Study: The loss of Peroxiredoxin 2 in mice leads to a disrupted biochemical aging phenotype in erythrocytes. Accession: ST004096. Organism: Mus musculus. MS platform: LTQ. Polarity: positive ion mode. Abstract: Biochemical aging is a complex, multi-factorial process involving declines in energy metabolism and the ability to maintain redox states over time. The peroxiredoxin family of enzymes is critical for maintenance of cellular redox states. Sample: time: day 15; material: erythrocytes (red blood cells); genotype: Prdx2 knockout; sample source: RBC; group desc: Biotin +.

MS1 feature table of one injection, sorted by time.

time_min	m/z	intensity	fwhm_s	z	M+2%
6.16	749.5	2.8e4	6	-	-
6.16	792.2	2.7e4	2	-	-
6.16	221.0	2.4e4	10	-	-
6.16	496.3	2.2e4	10	-	-
6.16	444.1	2.2e4	4	-	-
6.16	472.3	1.9e4	5	-	-
6.16	499.3	1.8e4	11	-	-
6.16	567.6	1.8e4	3	-	-
6.16	290.1	1.7e4	14	-	-
6.16	262.2	1.6e4	6	-	-
6.16	507.5	1.6e4	3	-	-
6.16	370.5	1.5e4	6	-	-
6.16	634.5	1.5e4	8	-	-
6.16	716.3	1.5e4	7	-	-
6.16	701.6	1.2e4	4	-	-
6.16	487.6	7.7e3	3	-	-
6.16	392.1	5.7e4	15	-	-
6.16	360.3	4.5e4	15	-	-
6.16	313.3	3.7e4	9	-	-
6.16	815.6	3.5e4	3	-	-
6.16	725.3	3.3e4	5	-	-
6.16	336.5	3.0e4	6	-	-
6.16	280.1	2.8e4	8	-	-
6.16	281.2	2.6e4	7	-	-
6.16	798.5	2.6e4	6	-	-
6.16	296.1	2.5e4	20	-	-
6.16	873.9	2.4e4	4	-	-
6.16	498.3	2.4e4	6	-	-
6.16	437.7	2.3e4	3	-	-
6.16	717.5	2.3e4	5	-	-
6.16	335.2	2.1e4	5	-	-
6.16	644.2	1.8e4	8	-	-
6.16	386.3	1.6e4	11	-	-
6.16	554.3	1.6e4	8	-	-
6.16	250.2	1.5e4	6	-	-
6.16	663.4	1.1e4	2	-	-
6.16	657.5	9.9e3	4	-	-
6.16	735.4	9.1e3	4	-	-
6.17	223.1	5.6e4	27	-	-
6.17	834.5	4.8e4	4	-	-
6.17	400.4	4.1e4	3	-	-
6.17	766.3	3.9e4	5	-	-
6.17	510.3	3.4e4	4	-	-
6.17	508.3	2.3e4	8	-	-
6.17	846.5	2.2e4	2	-	-
6.17	293.2	2.1e4	2	-	-
6.17	424.8	2.0e4	2	-	-
6.17	477.2	1.9e4	4	-	-
6.17	511.8	1.9e4	2	-	-
6.17	521.1	1.8e4	8	-	-
6.17	553.3	1.8e4	4	-	-
6.17	372.4	1.8e4	2	-	-
6.17	405.2	1.7e4	13	-	-
6.17	848.5	1.7e4	6	-	-
6.17	711.0	1.6e4	9	-	-
6.17	504.3	1.6e4	11	-	-
6.17	771.4	1.4e4	6	-	-
6.18	808.6	4.3e4	5	-	-
6.18	304.8	4.2e4	2	-	-
6.18	892.6	2.6e4	5	-	-
6.18	507.3	2.4e4	4	-	-
6.18	524.4	2.1e4	3	-	-
6.18	849.7	1.9e4	4	-	-
6.18	757.4	1.8e4	3	-	-
6.18	552.5	1.8e4	7	-	-
6.18	263.1	1.7e4	17	-	-
6.18	582.7	1.6e4	4	-	-
6.18	843.6	1.5e4	2	-	-
6.18	609.2	1.5e4	6	-	-
6.18	162.2	1.4e4	3	-	-
6.18	750.4	5.1e4	4	-	-
6.18	528.2	5.1e4	3	-	-
6.18	571.2	4.8e4	3	-	-
6.18	414.3	2.8e4	10	-	-
6.18	458.2	2.0e4	5	-	-
6.18	768.3	1.8e4	8	-	-
6.18	780.8	1.5e4	4	-	-
6.18	561.6	1.4e4	7	-	-
6.18	564.4	1.4e4	5	-	-
6.18	535.3	1.3e4	6	-	-
6.18	890.4	1.1e4	2	-	-
6.19	689.4	5.6e4	3	1	17
6.19	724.3	5.4e4	4	-	-
6.19	306.1	3.9e4	7	-	-
6.19	268.2	3.5e4	4	-	-
6.19	222.2	2.8e4	6	-	-
6.19	301.1	2.7e4	13	-	-
6.19	232.1	2.6e4	10	-	-
6.19	787.3	2.3e4	3	-	-
6.19	267.2	2.0e4	11	-	-
6.19	314.3	2.0e4	6	-	-
6.19	494.4	2.0e4	6	-	-
6.19	760.5	1.9e4	9	-	-
6.19	892.1	1.8e4	5	-	-
6.19	450.5	1.6e4	2	-	-
6.19	730.5	1.5e4	5	-	-
6.19	928.2	1.4e4	3	-	-
6.19	277.2	1.4e4	6	-	-
6.19	791.4	1.3e4	2	-	-
6.19	145.2	9.9e3	5	-	-
6.20	527.3	3.9e4	5	-	-
6.20	273.1	2.7e4	4	-	-
6.20	283.1	2.6e4	7	-	-
6.20	388.3	2.6e4	6	-	-
6.20	731.5	2.4e4	2	-	-
6.20	100.2	2.4e4	36	-	-
6.20	270.2	2.2e4	17	-	-
6.20	470.0	2.2e4	5	-	-
6.20	320.3	2.0e4	11	-	-
6.20	525.1	2.0e4	8	-	-
6.20	446.5	1.9e4	3	-	-
6.20	902.5	1.6e4	8	-	-
6.20	632.3	1.5e4	6	-	-
6.20	535.9	1.3e4	7	-	-
6.20	577.6	1.3e4	5	-	-
6.20	865.9	1.1e4	5	-	-
6.21	279.1	5.6e4	22	-	-
6.21	505.3	4.8e4	3	1	-
6.21	799.7	3.9e4	3	-	-
6.21	302.0	3.7e4	3	-	-
6.21	240.1	2.4e4	15	-	-
6.21	239.2	2.4e4	10	-	-
6.21	364.4	2.2e4	2	-	-
6.21	376.1	2.1e4	8	-	-
6.21	497.2	2.1e4	10	-	-
6.21	387.4	2.0e4	12	-	-
6.21	517.3	1.8e4	9	-	-
6.21	544.2	1.6e4	2	-	-
6.21	868.4	1.6e4	3	-	-
6.21	841.1	1.5e4	2	-	-
6.21	463.4	1.4e4	5	-	-
6.21	578.4	1.1e4	3	-	-
6.21	633.0	1.0e4	3	-	-
6.21	522.2	1.0e4	3	-	-
6.21	545.1	1.0e4	3	-	-
6.21	409.6	5.4e4	4	-	-
6.21	835.6	5.0e4	5	-	-
6.21	425.2	4.5e4	4	-	-
6.21	608.2	3.0e4	6	-	-
6.21	842.5	3.0e4	3	-	-
6.21	756.4	2.9e4	7	-	-
6.21	773.5	2.7e4	5	-	-
6.21	861.2	2.5e4	4	-	-
6.21	754.6	2.5e4	4	-	-
6.21	491.9	2.0e4	3	-	-
6.21	719.5	1.9e4	6	-	-
6.21	815.4	1.9e4	7	-	-
6.21	715.3	1.8e4	3	-	-
6.21	248.3	1.7e4	3	-	-
6.21	551.6	1.5e4	5	-	-
6.21	922.1	1.4e4	4	-	-
6.21	500.1	1.3e4	5	-	-
6.21	464.3	1.2e4	4	-	-
6.21	542.6	1.2e4	5	-	-
6.21	915.3	1.1e4	3	-	-
6.22	812.6	3.7e4	3	-	-
6.22	255.1	3.2e4	27	-	-
6.22	382.2	2.7e4	11	-	-
6.22	284.2	2.7e4	25	-	-
6.22	449.4	2.6e4	5	-	-
6.22	226.3	2.4e4	12	-	-
6.22	664.4	1.8e4	10	-	-
6.22	274.1	1.8e4	7	-	-
6.22	908.3	1.8e4	2	-	-
6.22	363.2	1.6e4	8	-	-
6.22	365.4	1.6e4	2	-	-
6.22	457.2	1.5e4	7	-	-
6.22	865.2	1.5e4	4	-	-
6.22	448.3	1.5e4	10	-	-
6.22	357.2	1.3e4	9	-	-
6.22	797.5	3.5e4	5	-	-
6.22	796.5	3.4e4	4	-	-
6.22	862.8	3.1e4	4	-	-
6.22	894.4	3.0e4	2	1	-
6.22	416.0	2.8e4	2	-	-
6.22	271.1	2.8e4	26	-	-
6.22	839.5	2.5e4	4	-	-
6.22	437.9	2.5e4	4	-	-
6.22	838.5	2.4e4	2	-	-
6.22	447.2	2.3e4	10	-	-
6.22	837.2	2.3e4	6	-	-
6.22	509.3	2.0e4	4	-	-
6.22	446.2	2.0e4	3	-	-
6.22	312.2	2.0e4	4	-	-
6.22	866.9	1.7e4	5	-	-
6.22	880.3	1.7e4	6	1	-
6.22	879.2	1.6e4	3	-	-
6.22	612.1	1.6e4	3	-	-
6.23	832.5	4.4e4	4	-	-
6.23	824.2	3.9e4	5	-	-
6.23	454.1	3.7e4	8	-	-
6.23	863.6	3.2e4	3	-	-
6.23	850.4	2.8e4	3	-	-
6.23	529.3	2.3e4	11	-	-
6.23	258.3	2.3e4	3	-	-
6.23	778.3	2.2e4	10	-	-
6.23	430.2	2.0e4	11	-	-
6.23	311.1	1.7e4	24	-	-
6.23	799.3	1.6e4	2	-	-
6.23	900.4	1.4e4	3	1	-
6.23	761.1	1.3e4	3	-	-
6.23	502.2	1.2e4	3	-	-
6.23	485.3	1.1e4	6	-	-
6.23	637.8	9.8e3	5	-	-
6.24	304.0	5.7e4	3	-	-
6.24	439.3	5.2e4	5	-	-
6.24	827.4	4.8e4	6	-	-
6.24	445.3	3.8e4	5	-	-
6.24	362.2	3.7e4	9	-	-
6.24	377.3	3.5e4	11	-	-
6.24	191.1	2.8e4	18	-	-
6.24	393.2	2.5e4	13	-	-
6.24	586.3	2.2e4	8	-	-
6.24	780.1	2.1e4	6	-	-
6.24	768.7	1.9e4	3	-	-
6.24	461.7	1.9e4	6	-	-
6.24	264.1	1.8e4	2	-	-
6.24	556.2	1.8e4	5	-	-
6.24	534.7	1.7e4	4	-	-
6.24	914.5	1.5e4	2	-	-
6.24	843.4	1.5e4	3	-	-
6.24	916.5	1.4e4	4	-	-
6.24	912.7	1.2e4	3	-	-
6.24	550.0	1.2e4	5	-	-
6.24	366.3	1.1e4	5	-	-
6.24	930.3	1.0e4	2	-	-
6.24	654.1	9.3e3	3	-	-
6.24	356.3	4.3e4	15	-	-
6.24	533.2	2.9e4	4	-	-
6.24	297.1	2.9e4	19	-	-
6.24	874.4	2.6e4	5	-	-
6.24	610.2	2.6e4	3	1	-
6.24	534.3	2.4e4	2	-	-
6.24	530.2	2.1e4	5	-	-
6.24	615.8	9.4e3	4	-	-
6.25	302.5	5.9e4	4	-	-
6.25	329.9	5.2e4	15	-	-
6.25	531.2	2.7e4	5	-	-
6.25	308.1	2.7e4	12	-	-
6.25	450.1	2.5e4	6	-	-
6.25	336.2	2.2e4	8	-	-
6.25	242.1	2.1e4	5	-	-
6.25	520.7	1.8e4	3	-	-
6.25	230.0	1.5e4	2	-	-
6.25	948.3	1.5e4	4	-	-
6.25	380.3	1.2e4	10	-	-
6.25	877.7	1.0e4	6	-	-
6.25	452.9	1.0e4	5	-	-
6.25	662.0	8.6e3	2	-	-
6.26	477.9	5.6e4	5	-	-
6.26	503.3	4.6e4	12	-	-
6.26	792.3	4.3e4	4	-	-
6.26	793.3	3.9e4	3	-	-
6.26	304.7	3.6e4	3	-	-
6.26	323.2	3.5e4	2	-	-
6.26	873.3	2.8e4	5	-	-
6.26	519.2	2.8e4	7	-	-
6.26	225.1	2.4e4	4	-	-
6.26	802.3	2.3e4	4	-	-
6.26	542.2	1.9e4	3	-	-
6.26	406.3	1.8e4	6	-	-
6.26	531.7	1.7e4	10	-	-
6.26	867.7	1.6e4	4	-	-
6.26	740.5	1.6e4	2	-	-
6.26	799.9	1.1e4	3	-	-
6.26	866.4	1.1e4	4	-	-
6.26	760.2	1.1e4	4	-	-
6.26	915.5	9.5e3	2	-	-
6.26	962.0	9.3e3	3	-	-
6.26	365.3	8.8e3	6	-	-
6.26	759.5	8.7e3	2	-	-
6.27	826.7	4.5e4	3	-	-
6.27	650.3	4.3e4	4	1	-
6.27	876.0	3.6e4	5	-	-
6.27	479.1	3.2e4	8	1	-
6.27	772.5	3.1e4	2	-	-
6.27	235.1	2.7e4	19	-	-
6.27	816.5	2.6e4	4	-	-
6.27	720.2	2.5e4	5	-	-
6.27	320.5	2.5e4	2	-	-
6.27	345.2	1.9e4	16	-	-
6.27	741.9	1.9e4	3	1	-
6.27	702.6	1.8e4	3	-	-
6.27	443.4	1.8e4	8	-	-
6.27	838.3	1.7e4	2	1	-
6.27	334.9	1.7e4	5	-	-
6.27	293.1	1.7e4	11	-	-
6.27	889.5	1.6e4	3	-	-
6.27	266.1	1.4e4	13	-	-
6.27	703.3	1.3e4	3	-	-
6.27	351.9	1.3e4	3	-	-
6.27	663.3	1.3e4	5	-	-
6.27	921.5	1.0e4	2	-	-
6.27	770.4	9.5e3	3	-	-
6.27	848.0	9.0e3	5	-	-
6.27	826.3	5.1e4	6	-	-
6.27	294.1	3.1e4	6	-	-
6.27	361.4	2.9e4	3	-	-
6.27	873.9	2.7e4	5	-	-
6.27	213.1	2.7e4	19	-	-
6.27	768.3	2.5e4	2	-	-
6.27	520.1	2.4e4	8	-	-
6.27	646.2	1.7e4	2	-	-
6.27	315.0	1.5e4	8	-	-
6.27	548.5	1.5e4	4	-	-
6.27	606.0	1.4e4	3	-	-
6.27	634.9	1.4e4	2	-	-
6.27	373.4	1.3e4	4	-	-
6.27	551.1	1.1e4	3	-	-
6.27	919.4	9.9e3	3	-	-
6.27	510.8	8.9e3	4	-	-
6.27	573.3	8.4e3	6	-	-
6.27	351.2	7.2e3	3	-	-
6.27	558.9	6.1e3	2	-	-
6.28	179.1	4.9e4	21	-	-
6.28	831.8	4.9e4	3	-	-
6.28	476.2	2.4e4	2	-	-
6.28	437.4	1.9e4	3	-	-
6.28	267.1	1.5e4	23	-	-
6.28	553.4	1.5e4	5	-	-
6.28	291.1	1.4e4	7	-	-
6.28	463.8	1.4e4	5	-	-
6.28	568.3	1.2e4	2	-	-
6.29	836.2	4.0e4	11	1	-
6.29	318.9	2.7e4	5	-	-
6.29	251.1	2.4e4	23	-	-
6.29	429.2	1.5e4	8	-	-
6.29	875.6	1.4e4	2	-	-
6.29	282.1	1.3e4	18	-	-
6.29	575.0	1.2e4	4	-	-
6.29	472.2	1.1e4	2	-	-
6.29	563.9	8.9e3	4	-	-
6.29	717.6	8.2e3	2	-	-
6.29	513.0	6.4e3	3	-	-
6.29	328.7	5.4e4	6	-	-
6.29	453.9	4.9e4	5	-	-
6.29	322.4	3.1e4	6	-	-
6.29	189.1	2.4e4	22	-	-
6.29	904.5	1.8e4	6	-	-
6.29	259.2	1.6e4	10	-	-
6.29	438.9	1.6e4	4	-	-
6.29	601.2	1.0e4	2	-	-
6.29	458.0	1.0e4	2	-	-
6.29	674.4	6.3e3	3	-	-
6.30	174.1	6.1e4	6	-	-
6.30	546.1	3.6e4	3	1	-
6.30	320.1	2.4e4	2	-	-
6.30	318.1	1.6e4	11	-	-
6.30	341.3	1.1e4	7	-	-
6.31	224.0	5.8e4	22	-	-
6.31	218.9	3.0e4	11	-	-
6.31	300.1	2.4e4	23	-	-
6.31	310.2	2.0e4	12	-	-
6.31	277.0	1.9e4	10	-	-
6.31	237.1	1.8e4	22	-	-
6.31	540.9	9.0e3	2	-	-
6.31	323.4	4.2e4	10	-	-
6.31	229.1	3.6e4	9	-	-
6.31	218.1	2.9e4	17	-	-
6.31	262.1	2.6e4	3	-	-
6.31	247.1	2.4e4	5	-	-
6.31	226.9	2.4e4	5	-	-
6.31	244.1	2.1e4	14	-	-
6.31	321.0	1.9e4	4	-	-
6.31	390.5	1.8e4	6	-	-
6.31	274.1	1.7e4	11	-	-
6.31	276.1	1.4e4	8	-	-
6.31	252.1	1.4e4	12	-	-
6.31	578.0	1.1e4	3	-	-
6.31	444.3	6.2e3	4	-	-
6.32	418.6	4.6e4	5	-	-
6.32	348.1	1.5e4	4	-	-
6.32	342.4	1.5e4	2	-	-
6.32	275.2	1.5e4	5	-	-
6.32	811.0	9.9e3	3	-	-
6.32	606.3	7.5e3	2	-	-
6.32	612.0	6.2e3	3	-	-
6.33	383.4	3.8e4	19	-	-
6.33	288.1	2.7e4	16	-	-
6.33	103.2	2.4e4	29	-	-
6.33	228.2	2.2e4	6	-	-
6.33	340.4	2.0e4	10	-	-
6.33	381.0	1.4e4	2	-	-
6.33	256.2	2.8e4	21	-	-
6.33	272.1	2.1e4	10	-	-
6.33	416.0	1.8e4	2	-	-
6.33	806.8	1.8e4	2	-	-
6.33	430.5	1.4e4	4	-	-
6.33	523.6	1.1e4	5	-	-
6.33	350.9	9.9e3	4	-	-
6.34	125.2	1.3e4	18	-	-
6.34	327.2	1.3e4	10	-	-
6.34	404.2	1.3e4	8	-	-
6.34	264.1	1.2e4	11	-	-
6.34	332.3	9.6e3	2	-	-
6.34	106.2	8.5e3	35	-	-
6.35	171.2	5.4e4	24	-	-
6.35	385.3	3.3e4	16	-	-
6.35	220.1	2.4e4	30	-	-
6.35	253.1	2.1e4	12	-	-
